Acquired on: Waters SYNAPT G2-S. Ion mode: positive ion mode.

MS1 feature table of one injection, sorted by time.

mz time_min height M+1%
171.083 5.27 4.4e2 -
239.056 5.27 2.3e2 -
158.026 5.27 1.4e2 -
172.980 5.27 1.2e2 -
178.054 5.27 7.0e1 -
109.965 5.27 6.9e1 -
258.783 5.27 3.2e2 -
246.767 5.27 3.1e2 -
191.858 5.27 1.5e2 -
156.830 5.27 1.3e2 -
648.016 5.27 1.0e2 -
167.852 5.28 3.6e2 -
156.903 5.28 3.2e2 -
151.998 5.28 2.1e2 -
790.033 5.28 1.4e2 -
104.993 5.28 1.0e2 -
155.982 5.29 2.8e2 -
114.927 5.29 1.8e2 -
218.783 5.29 1.1e2 -
218.969 5.30 5.7e2 -
166.895 5.30 2.6e2 -
140.906 5.30 2.5e2 -
187.851 5.30 1.8e2 -
169.841 5.30 1.6e2 -
124.908 5.30 1.4e2 -
182.915 5.30 1.4e2 -
173.013 5.30 4.3e2 -
347.939 5.30 3.5e2 -
118.041 5.30 2.3e2 -
110.918 5.30 2.1e2 -
192.861 5.30 1.9e2 -
347.681 5.30 1.8e2 -
268.806 5.32 4.1e2 -
307.740 5.32 2.2e2 -
185.851 5.32 1.6e2 -
413.103 5.32 1.4e2 -
219.812 5.32 2.8e2 -
616.412 5.32 2.1e2 -
225.826 5.32 1.1e2 -
168.890 5.32 1.1e2 -
624.395 5.33 4.0e2 -
230.800 5.33 3.6e2 -
201.810 5.33 3.1e2 -
140.015 5.33 2.4e2 -
605.046 5.33 1.7e2 -
144.978 5.33 1.1e2 -
152.845 5.33 7.7e1 -
239.054 5.33 2.6e2 -
597.444 5.33 2.6e2 -
179.920 5.33 1.6e2 -
172.979 5.33 1.4e2 -
280.990 5.33 1.1e2 -
218.021 5.33 1.1e2 -
108.919 5.34 2.9e2 -
167.856 5.34 2.7e2 -
116.931 5.34 2.5e2 -
192.854 5.34 9.5e1 -
197.833 5.34 9.0e1 -
363.413 5.34 3.5e2 -
99.931 5.34 3.1e2 -
95.936 5.34 1.9e2 -
145.873 5.35 3.1e2 -
309.817 5.35 2.0e2 -
80.915 5.35 1.7e2 -
173.015 5.35 1.7e2 -
109.927 5.35 1.5e2 -
241.790 5.35 3.6e2 -
193.857 5.35 3.0e2 -
137.910 5.35 2.2e2 -
192.863 5.35 1.5e2 -
623.889 5.36 3.7e2 -
133.035 5.36 2.1e2 -
246.765 5.36 1.7e2 -
218.847 5.36 1.6e2 -
187.020 5.36 1.4e2 -
191.867 5.37 5.3e2 -
186.884 5.37 1.6e2 -
247.789 5.37 1.5e2 -
110.918 5.37 1.5e2 -
112.924 5.37 1.4e2 -
114.048 5.37 1.4e2 -
87.911 5.37 1.1e2 -
258.787 5.38 3.2e2 -
196.836 5.38 2.3e2 -
138.910 5.38 2.3e2 -
112.008 5.38 1.6e2 -
194.043 5.39 4.0e2 20
239.058 5.39 3.9e2 -
303.765 5.39 1.7e2 -
219.815 5.39 1.4e2 -
225.823 5.39 8.4e1 -
193.855 5.40 4.4e2 -
275.783 5.40 2.8e2 -
151.863 5.40 2.3e2 -
276.998 5.40 2.1e2 -
219.811 5.40 1.5e2 -
331.715 5.40 1.2e2 -
183.044 5.40 8.8e1 -
199.017 5.40 1.9e2 -
116.931 5.42 2.5e2 -
